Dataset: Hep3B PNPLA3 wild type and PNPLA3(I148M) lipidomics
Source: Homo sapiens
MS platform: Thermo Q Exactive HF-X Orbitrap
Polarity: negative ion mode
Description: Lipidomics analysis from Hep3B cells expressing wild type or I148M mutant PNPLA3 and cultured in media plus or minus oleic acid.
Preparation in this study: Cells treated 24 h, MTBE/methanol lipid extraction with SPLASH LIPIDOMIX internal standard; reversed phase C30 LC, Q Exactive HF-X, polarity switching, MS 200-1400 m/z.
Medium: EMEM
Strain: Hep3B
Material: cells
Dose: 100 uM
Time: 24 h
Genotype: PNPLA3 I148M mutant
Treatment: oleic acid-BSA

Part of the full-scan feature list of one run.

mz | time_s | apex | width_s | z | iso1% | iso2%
764.5149 | 651 | 2.7e6 | 11 | - | - | -
762.5081 | 652 | 2.1e7 | 10 | - | - | -
876.5762 | 652 | 6.7e6 | 12 | 1 | 54 | -
812.5508 | 652 | 1.6e6 | 4 | 1 | 45 | -
818.5175 | 652 | 4.5e5 | 11 | 1 | 53 | 17
797.6027 | 653 | 4.5e6 | 5 | 1 | 50 | 12
813.5974 | 653 | 2.1e6 | 8 | 1 | 53 | 15
793.6285 | 653 | 6.8e5 | 12 | 1 | 52 | -
778.6360 | 653 | 4.4e5 | 8 | - | - | -
648.4821 | 653 | 4.2e5 | 4 | 1 | 57 | -
878.5828 | 655 | 1.1e6 | 12 | - | - | -
830.4957 | 655 | 6.4e5 | 9 | 1 | 52 | -
765.5186 | 655 | 4.7e5 | 12 | 1 | 28 | -
750.5296 | 656 | 1.3e7 | 12 | 1 | 45 | 12
763.5114 | 656 | 9.9e6 | 10 | - | - | -
690.5075 | 656 | 4.1e5 | 10 | 1 | 50 | -
1494.0505 | 657 | 3.7e5 | 7 | 1 | 68 | 46
773.5816 | 658 | 5.0e6 | 11 | 1 | 41 | 13
709.6466 | 658 | 1.1e6 | 11 | - | - | -
911.5618 | 658 | 1.1e6 | 10 | 1 | 54 | 17
918.4817 | 659 | 3.6e5 | 7 | 1 | 53 | -
885.5498 | 660 | 2.1e6 | 6 | 1 | 47 | 14
1578.0524 | 660 | 9.4e5 | 5 | 1 | 105 | 56
788.5238 | 661 | 8.8e7 | 7 | 1 | 52 | 14
856.5111 | 661 | 2.0e6 | 8 | 1 | 53 | 15
1520.0671 | 661 | 1.1e6 | 8 | 1 | 106 | 52
909.5495 | 662 | 3.9e6 | 6 | 1 | 61 | -
720.4980 | 663 | 6.4e5 | 7 | 1 | 39 | -
844.5322 | 666 | 1.6e6 | 16 | 1 | 50 | -
1558.1056 | 666 | 8.9e5 | 8 | 1 | 86 | -
894.5473 | 666 | 8.0e5 | 10 | 1 | 52 | -
685.4816 | 666 | 4.3e5 | 14 | - | - | -
776.5452 | 667 | 8.5e7 | 15 | 1 | 45 | 13
826.5608 | 667 | 3.9e7 | 11 | 1 | 51 | 16
716.5222 | 667 | 2.2e6 | 18 | 1 | 47 | -
1508.0898 | 667 | 9.9e5 | 10 | 1 | 107 | 53
688.4924 | 670 | 3.8e6 | 21 | - | - | -
758.5344 | 670 | 4.9e5 | 7 | 1 | 37 | -
780.5576 | 670 | 4.3e5 | 14 | - | - | -
1534.1050 | 671 | 9.9e5 | 13 | 1 | 89 | 53
